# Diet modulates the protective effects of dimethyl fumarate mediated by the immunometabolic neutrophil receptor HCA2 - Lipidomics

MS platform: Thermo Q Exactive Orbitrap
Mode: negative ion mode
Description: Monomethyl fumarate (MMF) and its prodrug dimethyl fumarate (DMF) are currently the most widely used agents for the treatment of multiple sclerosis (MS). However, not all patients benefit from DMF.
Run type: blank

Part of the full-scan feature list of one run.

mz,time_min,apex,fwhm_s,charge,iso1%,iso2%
1364.792,26.90,1.9e4,17,-,-,-
970.826,26.92,3.9e4,159,-,-,-
1269.776,26.92,2.8e4,8,-,-,-
1215.804,26.92,2.6e4,19,-,-,-
1016.822,26.92,2.4e4,13,-,-,-
854.807,26.92,2.3e4,12,-,-,-
895.036,26.92,2.2e4,41,-,-,-
644.902,26.92,2.0e4,15,-,-,-
1297.087,26.92,1.9e4,8,-,-,-
662.382,26.92,1.8e4,14,-,-,-
604.873,26.92,1.7e4,15,-,-,-
1022.798,26.94,2.9e4,20,-,-,-
695.403,26.94,2.8e4,80,-,-,-
1147.817,26.94,2.6e4,8,-,-,-
974.818,26.94,2.2e4,11,-,-,-
283.264,26.94,2.1e4,11,-,-,-
697.399,26.94,1.7e4,12,-,-,-
393.172,26.96,2.2e4,28,-,-,-
672.411,26.96,2.0e4,12,-,-,-
966.737,26.96,1.9e4,13,-,-,-
1218.783,26.99,3.2e4,55,-,-,-
1192.754,26.99,3.0e4,15,-,-,-
740.849,26.99,2.2e4,15,-,-,-
1138.930,26.99,2.1e4,9,-,-,-
1081.803,27.01,4.2e4,402,1,93,-
976.848,27.01,3.5e4,78,-,-,-
692.874,27.01,2.4e4,7,-,-,-
1001.812,27.01,2.3e4,29,-,-,-
1266.985,27.01,2.1e4,27,-,-,-
889.882,27.01,1.9e4,30,-,-,-
595.423,27.01,1.9e4,13,-,-,-
916.854,27.03,2.9e4,58,-,-,-
1206.770,27.03,2.4e4,11,-,-,-
1540.721,27.03,2.4e4,7,-,-,-
497.168,27.03,1.8e4,28,-,-,-
867.811,27.06,2.6e4,20,-,-,-
752.460,27.06,2.6e4,77,-,-,-
662.418,27.06,2.5e4,36,-,-,-
1251.056,27.06,2.3e4,9,-,-,-
526.895,27.06,1.8e4,19,-,-,-
1005.825,27.08,2.6e4,16,-,-,-
1123.775,27.08,2.5e4,36,-,-,-
1069.801,27.08,2.3e4,16,-,-,-
720.826,27.08,2.2e4,15,-,-,-
604.919,27.08,2.2e4,108,-,-,-
855.617,27.08,2.1e4,11,-,-,-
670.732,27.08,1.8e4,16,-,-,-
1333.144,27.10,2.7e4,26,-,-,-
889.829,27.10,2.6e4,43,-,-,-
900.649,27.10,2.5e4,51,-,-,-
1095.816,27.10,2.5e4,35,-,-,-
657.867,27.10,2.2e4,17,-,-,-
434.893,27.10,2.2e4,7,-,-,-
556.816,27.10,2.0e4,26,-,-,-
480.955,27.10,1.7e4,16,-,-,-
500.853,27.12,2.2e4,19,-,-,-
1408.733,27.14,3.0e4,32,-,-,-
1389.208,27.14,2.9e4,34,-,-,-
1128.752,27.14,2.5e4,11,-,-,-
786.818,27.14,2.4e4,15,-,-,-
1269.775,27.14,2.2e4,11,-,-,-
604.872,27.14,1.9e4,5,-,-,-
1147.817,27.16,2.9e4,47,-,-,-
740.894,27.16,2.2e4,15,-,-,-
1163.805,27.19,3.3e4,28,-,-,-
1138.783,27.19,2.5e4,22,-,-,-
1065.997,27.19,2.3e4,27,-,-,-
1112.738,27.19,1.7e4,16,-,-,-
1134.796,27.21,2.9e4,36,-,-,-
469.781,27.21,2.2e4,13,-,-,-
918.891,27.21,1.9e4,20,-,-,-
562.899,27.21,1.8e4,11,-,-,-
1366.979,27.23,3.2e4,93,-,-,-
818.554,27.23,2.4e4,27,-,-,-
1001.813,27.23,2.4e4,26,-,-,-
746.512,27.23,2.2e4,20,-,-,-
702.877,27.23,2.2e4,35,-,-,-
1264.723,27.23,1.7e4,9,-,-,-
919.812,27.26,3.4e4,259,-,-,-
855.836,27.26,2.6e4,74,-,-,-
835.856,27.26,2.6e4,14,-,-,-
1229.761,27.26,2.2e4,12,-,-,-
707.429,27.26,2.2e4,12,-,-,-
1258.744,27.28,4.4e4,38,-,-,-
772.884,27.28,4.4e4,69,-,-,-
1149.790,27.28,4.0e4,139,-,-,-
1032.813,27.28,3.0e4,26,-,-,-
869.086,27.28,2.4e4,15,-,-,-
1270.770,27.28,2.3e4,9,-,-,-
971.832,27.30,2.5e4,28,-,-,-
838.080,27.30,2.1e4,22,-,-,-
812.604,27.30,2.0e4,15,-,-,-
1202.784,27.32,2.9e4,21,-,-,-
1156.930,27.32,2.9e4,111,-,-,-
1052.830,27.32,2.6e4,11,-,-,-
567.856,27.32,2.1e4,49,-,-,-
797.852,27.32,2.0e4,9,-,-,-
633.788,27.32,1.9e4,15,3,98,-
731.883,27.35,5.0e4,158,-,-,-
1055.786,27.35,4.3e4,12,-,-,-
1296.805,27.35,3.8e4,107,-,-,-
957.817,27.35,3.0e4,51,-,-,-
1106.801,27.35,2.5e4,30,-,-,-
799.824,27.35,2.4e4,50,-,-,-
604.872,27.35,2.3e4,35,-,-,-
896.838,27.35,2.3e4,23,-,-,-
1285.769,27.35,2.2e4,16,-,-,-
1351.778,27.35,2.2e4,12,-,-,-
759.369,27.37,2.7e4,9,-,-,-
1109.898,27.37,2.6e4,42,-,-,-
695.403,27.39,2.8e4,7,-,-,-
780.491,27.39,2.4e4,28,-,-,-
924.789,27.39,2.3e4,45,-,-,-
935.799,27.39,2.3e4,30,-,-,-
537.769,27.39,2.2e4,14,-,-,-
865.839,27.39,1.9e4,11,-,-,-
770.093,27.39,1.7e4,16,-,-,-
1133.800,27.41,4.2e4,104,-,-,-
817.557,27.41,3.0e4,95,-,-,-
997.327,27.41,2.5e4,10,-,-,-
957.869,27.41,2.2e4,9,-,-,-
1279.086,27.41,1.8e4,16,-,-,-
1013.815,27.44,4.8e4,68,-,-,-
723.435,27.44,2.3e4,30,-,-,-
1361.176,27.44,2.3e4,78,-,-,-
740.893,27.44,2.2e4,8,-,-,-
790.521,27.44,2.2e4,11,-,-,-
507.876,27.44,2.0e4,9,-,-,-
1324.118,27.44,1.8e4,12,-,-,-
1333.143,27.46,3.5e4,23,-,-,-
1098.806,27.46,3.1e4,47,-,-,-
845.588,27.46,2.9e4,194,-,-,-
1965.935,27.46,1.9e4,11,-,-,-
1058.769,27.48,3.1e4,27,-,-,-
480.954,27.48,2.5e4,31,-,-,-
1486.750,27.48,2.4e4,17,-,-,-
1201.788,27.50,3.1e4,42,-,-,-
1268.056,27.50,2.5e4,8,-,-,-
808.838,27.53,1.8e4,12,-,-,-
628.891,27.55,2.0e4,12,-,-,-
527.872,27.55,2.0e4,9,-,-,-
910.677,27.55,1.9e4,15,-,-,-
670.732,27.57,2.2e4,28,-,-,-
1323.115,27.57,2.1e4,22,-,-,-
740.850,27.57,2.1e4,11,-,-,-
1112.739,27.57,2.0e4,28,-,-,-
855.618,27.57,1.8e4,18,-,-,-
987.068,27.59,2.8e4,199,-,-,-
895.036,27.59,2.8e4,35,-,-,-
933.827,27.59,2.6e4,35,-,-,-
1205.777,27.59,2.5e4,11,-,-,-
1044.835,27.59,2.3e4,19,-,-,-
702.105,27.59,2.3e4,22,-,-,-
1285.762,27.62,2.4e4,12,-,-,-
639.340,27.62,2.4e4,15,-,-,-
916.853,27.62,2.3e4,26,-,-,-
1223.025,27.62,2.3e4,7,-,-,-
983.788,27.62,2.1e4,9,-,-,-
595.423,27.62,2.0e4,26,-,-,-
1269.054,27.62,2.0e4,46,-,-,-
984.840,27.64,2.6e4,11,-,-,-
906.068,27.64,2.6e4,42,-,-,-
992.775,27.64,2.3e4,8,-,-,-
1101.798,27.64,2.0e4,11,-,-,-
1128.748,27.64,2.0e4,12,-,-,-
966.819,27.64,1.8e4,18,-,-,-
1318.698,27.64,1.8e4,9,-,-,-
991.811,27.66,2.5e4,22,-,-,-
827.048,27.66,1.8e4,28,-,-,-
780.878,27.68,3.0e4,95,-,-,-
1065.997,27.68,2.2e4,11,-,-,-
283.264,27.68,2.1e4,18,-,-,-
707.429,27.68,2.1e4,24,-,-,-
867.811,27.68,2.1e4,36,-,-,-
1138.927,27.68,1.9e4,13,-,-,-
1070.795,27.71,3.9e4,63,-,-,-
1472.736,27.71,3.0e4,32,-,-,-
740.894,27.71,2.5e4,26,-,-,-
821.841,27.71,2.5e4,37,-,-,-
1005.827,27.71,1.7e4,15,-,-,-
862.848,27.73,4.6e4,44,-,-,-
672.861,27.73,2.6e4,84,-,-,-
581.871,27.73,2.0e4,45,-,-,-
990.783,27.73,2.0e4,14,-,-,-
521.893,27.73,1.8e4,13,-,-,-
828.849,27.75,3.1e4,26,-,-,-
537.769,27.75,2.9e4,51,-,-,-
971.832,27.75,2.5e4,24,-,-,-
1038.816,27.75,2.5e4,14,-,-,-
923.824,27.75,2.4e4,8,-,-,-
1364.794,27.75,2.4e4,24,-,-,-
966.741,27.75,1.9e4,23,-,-,-
896.838,27.77,3.4e4,16,-,-,-
729.864,27.77,3.0e4,12,-,-,-
1334.148,27.77,2.6e4,38,-,-,-
1055.785,27.77,2.5e4,20,-,-,-
1324.117,27.77,2.5e4,24,-,-,-
1059.798,27.77,2.3e4,26,-,-,-
891.724,27.77,2.3e4,8,-,-,-
910.676,27.77,2.3e4,12,-,-,-
500.853,27.77,2.2e4,66,-,-,-
1866.947,27.77,2.2e4,7,-,-,-
674.886,27.77,2.1e4,19,-,-,-
1554.738,27.77,2.0e4,10,-,-,-
873.620,27.77,1.9e4,24,-,-,-
922.795,27.80,3.6e4,20,-,-,-
1128.897,27.80,3.3e4,26,-,-,-
1268.056,27.80,2.9e4,63,-,-,-
806.525,27.80,2.7e4,61,-,-,-
821.499,27.80,2.6e4,11,-,-,-
1157.930,27.80,2.6e4,19,-,-,-
889.829,27.80,2.5e4,11,-,-,-
735.460,27.80,2.2e4,18,-,-,-
692.874,27.80,2.1e4,7,-,-,-
1340.748,27.82,4.0e4,142,-,-,-
1138.784,27.82,3.5e4,74,-,-,-
1194.994,27.82,2.8e4,26,-,-,-
818.553,27.82,2.8e4,104,-,-,-
701.445,27.82,2.7e4,20,-,-,-
704.897,27.82,2.2e4,15,-,-,-
783.105,27.82,2.2e4,15,-,-,-
519.150,27.82,1.8e4,18,-,-,-
702.877,27.84,3.3e4,55,-,-,-
788.813,27.87,2.0e4,19,-,-,-
1266.985,27.87,1.8e4,15,-,-,-
740.849,27.89,2.0e4,40,-,-,-
639.858,27.89,1.9e4,15,-,-,-
1192.752,27.91,3.0e4,11,-,-,-
835.857,27.91,2.6e4,28,-,-,-
1069.800,27.91,2.4e4,16,-,-,-
497.168,27.91,2.3e4,11,-,-,-
834.557,27.91,2.2e4,26,-,-,-
434.893,27.91,2.1e4,8,-,-,-
1279.086,27.91,1.9e4,11,-,-,-
1241.023,27.93,3.3e4,26,-,-,-
767.868,27.93,2.6e4,42,-,-,-
1163.804,27.93,2.6e4,77,-,-,-
1418.243,27.93,1.9e4,9,-,-,-
639.340,27.93,1.9e4,24,-,-,-
1260.739,27.93,1.8e4,13,-,-,-
1206.774,27.95,2.4e4,12,-,-,-
526.895,27.95,2.3e4,17,-,-,-
889.602,27.95,1.7e4,9,-,-,-
1095.818,27.98,3.2e4,31,-,-,-
957.817,27.98,2.6e4,20,-,-,-
782.915,28.00,2.7e4,79,-,-,-
1099.868,28.00,2.1e4,9,-,-,-
1333.145,28.02,3.1e4,54,-,-,-
808.881,28.02,2.2e4,15,-,-,-
1060.764,28.04,2.6e4,37,-,-,-
1250.708,28.04,2.2e4,8,-,-,-
723.434,28.04,2.1e4,27,-,-,-
650.776,28.04,2.1e4,12,-,-,-
1210.751,28.04,2.1e4,15,-,-,-
311.202,28.04,1.9e4,43,-,-,-
379.157,28.04,1.8e4,13,-,-,-
306.919,28.04,1.7e4,9,-,-,-
908.860,28.07,3.6e4,22,-,-,-
1215.805,28.07,2.5e4,15,-,-,-
1061.796,28.07,2.2e4,10,-,-,-
1005.825,28.07,2.1e4,16,-,-,-
1323.115,28.07,2.1e4,9,-,-,-
469.781,28.07,2.1e4,15,-,-,-
697.401,28.07,1.7e4,15,-,-,-
1109.897,28.09,2.3e4,62,-,-,-
553.840,28.09,2.2e4,65,-,-,-
900.648,28.09,2.1e4,47,-,-,-
846.584,28.09,1.7e4,12,-,-,-
1866.945,28.11,3.1e4,14,-,-,-
1039.819,28.11,3.1e4,19,-,-,-
1217.779,28.11,2.9e4,11,-,-,-
1044.834,28.11,2.8e4,16,-,-,-
1038.814,28.11,2.6e4,11,-,-,-
1417.235,28.11,2.3e4,11,-,-,-
1390.211,28.11,2.1e4,11,-,-,-
1042.809,28.13,2.9e4,58,-,-,-
1184.962,28.13,2.9e4,101,-,-,-
976.847,28.13,2.6e4,76,-,-,-
1182.723,28.13,2.6e4,18,-,-,-
1168.787,28.13,2.4e4,14,-,-,-
672.907,28.13,2.3e4,39,-,-,-
808.838,28.13,1.9e4,19,-,-,-
1566.967,28.16,4.3e4,40,-,-,-
1014.825,28.16,4.1e4,139,-,-,-
915.801,28.16,3.4e4,189,-,-,-
1296.087,28.16,2.4e4,33,1,100,-
393.172,28.16,2.3e4,119,-,-,-
480.955,28.16,2.3e4,74,-,-,-
1069.797,28.16,2.3e4,8,-,-,-
992.775,28.16,2.2e4,30,-,-,-
928.680,28.16,2.2e4,42,-,-,-
604.872,28.16,2.1e4,52,-,-,-
725.853,28.16,2.0e4,10,-,-,-
1178.782,28.16,1.8e4,11,-,-,-
1055.787,28.18,3.1e4,18,-,-,-
1201.788,28.18,2.9e4,61,-,-,-
971.833,28.18,2.5e4,32,-,-,-
960.800,28.18,2.4e4,27,-,-,-
374.907,28.18,2.1e4,20,-,-,-
812.604,28.18,1.7e4,30,-,-,-
855.618,28.18,1.7e4,40,-,-,-
1666.961,28.20,3.4e4,50,-,-,-
483.797,28.20,2.8e4,84,-,-,-
1266.988,28.20,2.0e4,15,-,-,-
674.887,28.20,2.0e4,33,-,-,-
516.796,28.20,2.0e4,7,-,-,-
507.876,28.20,1.9e4,39,-,-,-
1003.833,28.22,2.9e4,26,-,-,-
379.156,28.22,1.9e4,20,-,-,-
1318.696,28.25,1.9e4,14,-,-,-
497.168,28.27,2.4e4,41,-,-,-
1022.797,28.27,2.2e4,20,-,-,-
488.829,28.29,2.7e4,82,-,-,-
632.925,28.29,2.5e4,13,-,-,-
783.105,28.29,2.0e4,9,-,-,-
1100.799,28.29,1.8e4,12,-,-,-
1326.732,28.31,4.0e4,36,-,-,-
752.460,28.31,2.4e4,21,-,-,-
956.711,28.31,2.1e4,23,-,-,-
1055.055,28.31,2.0e4,15,-,-,-
633.789,28.31,1.9e4,9,-,-,-
735.461,28.31,1.8e4,11,-,-,-
1202.781,28.34,2.7e4,16,-,-,-
957.817,28.34,2.6e4,19,-,-,-
808.881,28.34,2.4e4,20,-,-,-
799.823,28.34,2.3e4,30,-,-,-
595.423,28.34,2.0e4,15,-,-,-
701.446,28.34,1.9e4,11,-,-,-
1165.991,28.36,4.4e4,51,-,-,-
1071.824,28.36,2.6e4,23,-,-,-
283.264,28.36,1.8e4,35,-,-,-
1251.056,28.36,1.8e4,23,-,-,-
1269.054,28.38,2.3e4,15,-,-,-
1362.179,28.38,2.1e4,22,-,-,-
707.824,28.38,2.0e4,12,-,-,-
1209.785,28.38,1.9e4,16,-,-,-
1217.778,28.40,3.1e4,41,1,85,-
639.858,28.40,2.1e4,11,-,-,-
634.118,28.40,1.8e4,8,-,-,-
1066.808,28.42,3.7e4,284,-,-,-
1965.932,28.42,2.8e4,34,-,-,-
1408.735,28.42,2.8e4,30,-,-,-
806.525,28.42,2.5e4,9,-,-,-
1354.763,28.42,1.9e4,9,-,-,-
774.543,28.42,1.8e4,20,-,-,-
1297.086,28.45,2.2e4,8,-,-,-
1166.792,28.45,2.1e4,8,-,-,-
821.499,28.45,2.0e4,35,3,122,-
964.825,28.47,3.0e4,66,-,-,-
1323.114,28.47,2.7e4,11,-,-,-
753.854,28.49,3.6e4,103,-,-,-
1095.816,28.49,3.1e4,12,-,-,-
924.787,28.49,2.7e4,56,-,-,-
867.812,28.49,2.7e4,53,-,-,-
993.806,28.49,2.4e4,16,-,-,-
916.630,28.49,2.2e4,24,-,-,-
566.130,28.49,2.1e4,28,-,-,-
1417.235,28.49,2.0e4,13,-,-,-
840.872,28.52,3.7e4,81,-,-,-
1165.961,28.52,3.0e4,11,-,-,-
1266.986,28.52,2.6e4,44,-,-,-
1296.804,28.52,2.4e4,58,-,-,-
935.799,28.52,2.4e4,41,-,-,-
729.512,28.52,2.2e4,28,-,-,-
889.602,28.52,2.1e4,11,-,-,-
834.364,28.52,2.1e4,13,-,-,-
1073.813,28.52,2.0e4,14,-,-,-
869.850,28.52,2.0e4,20,-,-,-
735.461,28.52,2.0e4,29,-,-,-
699.479,28.52,1.9e4,23,-,-,-
780.492,28.52,1.8e4,11,-,-,-
910.773,28.54,5.2e4,83,-,-,-
1192.756,28.54,2.5e4,58,-,-,-
1032.812,28.54,2.4e4,28,-,-,-
1342.744,28.54,2.3e4,18,-,-,-
1106.801,28.54,2.2e4,14,-,-,-
1128.753,28.54,2.2e4,20,-,-,-
1205.774,28.54,2.0e4,14,-,-,-
1215.804,28.56,2.9e4,30,-,-,-
1128.897,28.56,2.7e4,33,-,-,-
987.068,28.56,2.4e4,27,-,-,-
741.732,28.56,2.0e4,18,-,-,-
1194.995,28.56,1.9e4,15,-,-,-
1126.754,28.58,2.5e4,9,-,-,-
430.067,28.58,1.8e4,19,-,-,-
492.916,28.58,1.8e4,8,-,-,-
906.835,28.61,2.3e4,7,-,-,-
566.901,28.63,4.2e4,20,-,-,-
1472.736,28.63,3.4e4,107,-,-,-
770.864,28.63,2.8e4,76,-,-,-
702.877,28.63,2.7e4,19,-,-,-
1065.997,28.63,2.2e4,37,-,-,-
1231.788,28.63,2.1e4,11,-,-,-
595.423,28.63,2.1e4,13,-,-,-
1037.826,28.65,3.6e4,29,-,-,-
1058.770,28.65,2.1e4,9,-,-,-
688.741,28.65,1.8e4,12,-,-,-
772.884,28.67,2.3e4,9,-,-,-
639.340,28.67,1.7e4,58,-,-,-
1408.729,28.70,3.3e4,8,-,-,-
